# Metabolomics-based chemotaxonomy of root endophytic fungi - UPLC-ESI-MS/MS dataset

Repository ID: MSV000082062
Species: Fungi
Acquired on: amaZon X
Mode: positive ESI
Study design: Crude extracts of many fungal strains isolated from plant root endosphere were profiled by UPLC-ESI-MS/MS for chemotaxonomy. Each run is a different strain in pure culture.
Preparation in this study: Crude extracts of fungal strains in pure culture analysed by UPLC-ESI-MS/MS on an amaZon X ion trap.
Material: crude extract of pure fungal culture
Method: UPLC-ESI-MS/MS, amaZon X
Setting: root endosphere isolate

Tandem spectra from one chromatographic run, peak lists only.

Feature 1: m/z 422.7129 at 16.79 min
-----
134.063	43
135.065	3
148.097	12
190.065	2
195.085	4
296.208	13
297.170	4
309.307	2
322.250	9
323.261	4
336.222	100
337.248	42
338.286	7
350.196	7
351.239	8
352.214	3
366.227	2
377.233	3
-----

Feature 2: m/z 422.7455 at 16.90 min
-----
134.082	24
148.085	12
162.065	2
195.133	5
296.261	5
322.178	8
323.173	5
336.254	100
337.259	36
338.267	8
350.274	15
351.215	7
377.254	2
-----

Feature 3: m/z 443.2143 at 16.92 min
-----
165.001	17
174.997	17
196.053	17
235.174	16
259.064	15
261.007	100
271.114	29
274.938	18
286.291	22
290.179	22
313.074	25
315.137	28
347.084	15
357.837	22
358.659	26
363.291	17
367.032	20
383.199	15
385.211	18
395.440	21
396.153	25
397.075	28
398.145	17
399.231	19
423.334	48
424.406	24
425.214	20
426.415	21
-----

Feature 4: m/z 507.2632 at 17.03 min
-----
189.140	12
195.053	82
235.996	14
246.213	13
251.057	56
257.061	14
267.190	11
299.113	75
301.173	13
313.221	19
349.080	100
375.110	14
377.129	18
381.109	14
382.063	13
392.390	14
393.338	13
421.170	17
447.084	19
458.273	12
461.302	11
462.283	19
463.268	16
487.374	17
488.294	16
489.266	20
490.300	21
505.314	30
-----

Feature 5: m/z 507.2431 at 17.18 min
-----
182.776	10
195.048	27
219.008	8
229.083	11
236.109	8
251.116	30
252.053	8
299.131	64
308.106	8
313.317	16
339.117	11
344.318	10
349.134	100
350.049	12
350.269	16
351.150	19
381.132	27
395.336	10
421.142	23
449.023	9
455.391	9
461.335	9
487.469	13
488.273	16
489.386	10
490.307	17
492.311	9
505.288	9
-----

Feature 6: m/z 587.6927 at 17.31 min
-----
285.022	27
335.065	100
337.191	32
341.240	80
342.059	36
368.320	56
373.238	31
391.295	27
393.114	68
458.334	28
467.367	72
468.384	50
474.300	41
476.382	27
504.339	27
525.272	37
530.253	92
531.411	54
541.389	74
543.392	79
555.428	31
557.302	27
565.334	59
568.458	33
569.354	75
570.499	43
570.802	36
571.494	52
-----

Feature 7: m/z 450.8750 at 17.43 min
-----
133.048	17
134.087	56
190.137	76
194.023	13
210.100	14
235.107	18
239.079	34
306.169	30
307.236	11
310.304	14
312.372	100
321.117	20
322.201	93
323.176	20
325.231	10
329.369	11
337.124	28
338.195	24
350.298	11
378.255	40
379.295	21
394.372	11
399.341	17
401.443	27
431.313	23
432.342	14
433.153	10
433.501	11
-----

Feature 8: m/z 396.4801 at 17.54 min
-----
130.106	61
134.080	34
135.101	8
161.092	4
172.168	7
228.952	5
249.115	8
283.062	35
284.075	5
284.289	15
285.264	8
297.071	80
310.707	5
311.095	27
322.238	16
323.130	22
324.261	5
339.317	5
340.344	100
341.316	40
349.228	19
351.157	5
352.423	10
376.987	10
377.330	10
378.280	9
379.357	6
394.342	27
-----

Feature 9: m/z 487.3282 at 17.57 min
-----
160.987	22
162.998	33
177.135	28
187.064	29
203.080	22
213.079	23
225.151	30
231.082	29
287.125	22
305.059	100
306.145	27
315.171	33
331.136	23
359.278	24
377.075	26
431.245	23
435.345	24
437.344	36
439.374	29
441.213	21
441.424	23
442.058	32
443.252	28
445.275	21
468.177	49
469.229	35
470.448	57
471.385	29
-----

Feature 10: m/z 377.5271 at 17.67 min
-----
155.014	5
171.091	4
183.084	11
185.153	7
195.068	11
197.082	7
199.056	7
211.136	8
213.112	7
225.186	5
227.195	8
237.097	5
251.127	44
252.137	16
253.145	23
254.174	5
269.145	9
279.142	7
283.246	15
284.202	6
293.150	100
294.123	15
297.230	18
307.194	23
308.215	4
311.186	8
321.199	7
335.208	6
-----

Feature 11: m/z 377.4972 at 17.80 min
-----
143.084	6
183.018	9
185.075	6
199.156	9
213.086	6
223.079	12
225.128	12
227.133	14
235.112	7
237.093	6
238.764	9
251.123	26
252.138	11
253.179	14
265.099	10
269.114	10
279.171	12
283.225	15
293.162	100
294.193	9
297.261	10
307.264	21
308.729	8
311.256	11
335.239	8
336.320	7
357.334	7
358.234	6
-----

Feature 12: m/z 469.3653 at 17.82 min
-----
198.947	18
213.015	13
300.153	24
311.102	15
327.124	22
328.184	34
328.661	24
329.143	14
335.100	21
337.106	57
338.051	13
339.137	100
341.171	30
355.111	14
385.239	16
385.785	14
405.278	17
406.211	25
407.228	14
413.283	19
419.768	13
420.355	12
421.293	18
428.252	28
433.305	23
433.925	18
434.266	40
434.783	44
-----

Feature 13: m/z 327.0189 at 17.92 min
-----
121.105	5
184.166	5
186.204	100
187.182	26
194.035	4
195.200	10
207.116	5
232.916	8
236.989	6
241.141	12
252.046	4
258.062	5
261.063	8
263.164	6
265.999	6
270.038	5
271.109	5
275.106	7
278.079	5
286.085	7
290.020	4
292.043	12
293.066	7
299.132	15
301.703	4
304.160	4
307.117	4
324.836	4
-----

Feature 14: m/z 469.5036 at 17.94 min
-----
299.160	23
300.228	40
300.719	18
326.208	15
327.191	37
328.155	49
335.123	21
337.170	44
339.141	100
340.119	15
341.185	46
379.288	21
385.173	20
385.651	15
386.218	19
392.714	26
397.217	16
399.254	25
400.272	15
406.206	24
412.250	21
413.231	24
414.198	16
420.259	34
427.249	29
434.729	19
441.336	16
448.837	17
-----

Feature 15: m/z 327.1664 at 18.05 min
-----
131.005	6
146.898	5
171.035	6
186.189	100
187.176	14
235.028	9
237.015	9
241.166	5
242.149	5
244.015	7
244.987	5
257.089	5
265.096	13
267.116	6
272.086	5
275.103	12
276.160	6
279.162	6
282.124	5
297.807	5
302.942	6
303.770	6
305.050	6
306.340	6
315.139	6
319.140	5
-----

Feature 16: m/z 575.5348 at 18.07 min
-----
199.138	36
245.217	45
274.928	43
313.232	45
319.237	55
336.192	38
352.297	66
414.385	48
438.522	45
486.507	40
508.693	40
527.366	57
530.022	62
530.991	54
531.363	51
532.557	39
549.202	47
550.126	45
552.850	48
554.629	83
555.604	40
556.502	55
557.411	100
558.358	64
564.685	37
565.244	63
572.892	41
573.350	43
-----

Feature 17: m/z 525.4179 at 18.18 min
-----
327.137	35
394.872	36
396.315	39
441.240	24
442.768	42
445.234	37
464.423	40
467.317	25
489.046	29
490.515	31
494.170	44
495.852	37
496.856	31
501.486	25
502.107	35
502.605	27
502.981	28
503.425	30
504.616	32
505.492	29
506.284	26
507.601	28
508.174	26
508.559	100
509.168	37
514.765	38
515.619	57
522.003	32
-----

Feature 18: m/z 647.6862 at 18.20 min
-----
234.972	8
273.118	4
291.061	10
311.085	5
329.120	9
330.250	4
335.178	7
347.101	14
348.164	4
385.235	30
386.125	10
423.412	4
441.264	100
442.250	29
479.250	5
535.345	11
591.343	40
592.323	15
593.366	9
602.568	4
616.521	4
618.241	4
622.646	4
628.289	5
629.918	6
630.421	5
631.419	5
638.710	6
-----

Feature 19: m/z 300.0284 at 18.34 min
-----
180.025	25
185.022	15
198.966	12
200.967	15
218.957	98
220.076	16
226.167	12
227.928	19
236.832	38
237.039	79
237.267	25
238.041	18
256.975	12
260.928	12
271.240	20
275.718	24
276.758	30
279.879	89
280.125	100
281.062	36
283.104	16
297.735	18
298.097	31
-----

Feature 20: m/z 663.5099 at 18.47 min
-----
334.071	3
336.152	9
484.772	6
495.190	28
496.259	13
523.499	10
543.366	4
549.258	20
550.211	4
550.635	3
551.257	88
552.238	26
552.405	7
602.148	3
607.306	100
608.063	4
608.330	19
610.772	3
615.408	4
618.569	6
626.943	4
632.637	3
641.500	3
644.569	5
646.497	4
648.636	4
653.353	5
661.471	4
-----

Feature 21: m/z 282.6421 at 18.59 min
-----
123.069	13
135.098	28
149.089	17
163.057	13
177.057	17
178.897	13
183.959	14
191.137	19
200.022	14
201.930	36
205.212	14
208.995	11
213.004	17
221.940	19
239.845	15
240.111	14
241.859	27
245.190	11
247.224	100
248.239	40
249.033	27
253.929	17
260.924	33
263.277	14
264.019	24
264.874	20
265.256	65
278.885	12
-----

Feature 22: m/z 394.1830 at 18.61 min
-----
134.067	62
187.147	15
195.187	15
197.084	15
211.084	24
227.036	19
251.078	15
266.140	19
267.052	24
268.151	93
269.173	40
279.967	18
281.175	24
283.227	17
293.183	14
311.207	23
322.288	48
329.781	14
333.053	18
335.148	20
349.216	18
365.747	13
366.832	16
369.399	25
375.228	29
376.247	100
377.271	50
379.117	25
-----

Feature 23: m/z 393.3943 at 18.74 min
-----
134.145	38
243.101	22
249.241	27
251.189	58
252.172	16
265.198	16
266.132	18
267.128	38
268.111	100
269.095	40
279.122	36
281.235	51
309.147	24
322.186	34
323.283	29
330.974	18
334.025	40
335.199	27
349.932	44
365.797	20
369.775	21
375.186	34
376.283	49
376.781	44
377.229	40
381.676	21
386.397	16
389.677	17
-----

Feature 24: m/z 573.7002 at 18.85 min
-----
499.745	4
511.737	17
513.161	5
513.682	89
514.193	6
514.716	15
525.718	22
526.713	11
527.085	6
527.729	100
528.197	14
528.723	20
531.687	5
532.210	7
533.014	17
533.359	13
533.743	12
534.138	11
534.387	4
534.660	8
534.856	4
535.307	7
535.834	5
536.400	4
537.237	4
539.016	7
546.691	5
552.749	5
-----

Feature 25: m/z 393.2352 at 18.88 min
-----
134.051	61
148.995	78
167.054	26
183.002	19
211.239	26
239.094	24
251.004	22
251.227	19
265.098	22
267.098	50
268.107	100
269.197	44
278.889	30
279.075	23
294.083	25
309.241	39
322.160	44
323.154	31
328.828	38
334.051	29
336.138	22
350.792	30
368.660	22
368.989	19
373.195	19
375.237	27
376.702	21
382.772	20
-----

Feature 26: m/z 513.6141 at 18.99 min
-----
452.768	44
465.766	45
467.777	58
473.489	46
485.232	43
485.965	65
486.448	40
486.681	42
487.120	45
488.094	57
488.692	36
489.416	40
491.866	62
492.456	44
492.961	38
493.804	50
494.667	37
494.952	53
496.106	55
504.928	48
505.311	46
505.488	40
505.858	82
506.211	39
507.059	66
508.921	38
510.201	40
513.619	100
-----

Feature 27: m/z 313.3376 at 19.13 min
-----
102.966	26
109.078	43
111.097	23
123.087	91
125.114	57
135.106	24
136.151	18
137.137	42
139.053	25
147.147	22
150.987	23
173.098	22
207.022	26
215.021	26
219.162	100
237.124	22
240.022	28
243.047	30
248.977	31
257.202	65
258.301	18
269.023	19
279.084	21
283.773	25
286.267	20
296.025	34
296.311	20
308.854	31
-----

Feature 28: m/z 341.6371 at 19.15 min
-----
109.058	80
117.130	38
125.123	32
126.991	16
151.144	24
166.150	14
173.083	28
191.178	18
209.178	16
243.155	17
248.110	13
249.183	37
265.115	14
266.132	22
281.992	16
283.022	22
283.959	18
285.252	100
286.241	47
293.897	23
294.751	16
295.730	63
312.083	24
324.999	24
325.164	19
327.087	16
329.117	19
337.803	19
-----

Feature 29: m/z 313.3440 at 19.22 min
-----
109.088	80
111.028	23
123.112	34
137.048	24
152.053	19
177.092	20
183.115	19
201.130	25
208.990	12
219.178	27
225.084	13
231.147	20
238.966	25
253.854	32
254.034	11
255.116	16
257.184	100
258.272	16
266.886	20
269.768	31
275.803	15
279.053	20
283.772	13
285.965	15
289.740	57
291.180	12
294.098	25
294.991	14
-----

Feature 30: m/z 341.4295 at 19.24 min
-----
109.018	57
111.093	53
117.150	18
123.080	39
124.980	54
137.041	21
147.159	21
167.112	13
179.095	23
187.101	21
248.155	21
263.241	14
265.311	15
267.107	42
279.928	13
284.138	27
285.223	100
294.819	64
296.773	13
305.772	17
317.901	24
322.189	22
323.127	28
324.304	22
325.119	14
329.072	43
331.088	23
339.740	15
-----

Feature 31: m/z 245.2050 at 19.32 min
-----
103.137	6
105.111	16
109.141	13
120.035	100
147.161	47
159.115	13
161.022	21
171.019	6
172.877	18
173.159	21
183.022	15
195.990	11
199.116	15
202.997	15
203.918	32
204.887	38
217.011	80
219.923	36
221.111	6
225.117	13
226.141	28
236.053	29
238.053	11
243.114	7
-----

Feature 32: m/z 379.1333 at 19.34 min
-----
129.044	34
145.086	97
147.106	25
156.979	29
157.166	33
159.147	69
197.092	48
199.151	49
201.110	38
203.226	33
239.230	21
251.100	39
252.299	26
253.117	86
254.190	29
255.055	54
269.106	38
283.231	31
293.120	56
295.088	61
309.132	100
310.151	32
319.741	21
338.835	24
357.393	25
359.946	32
372.428	57
376.900	21
-----
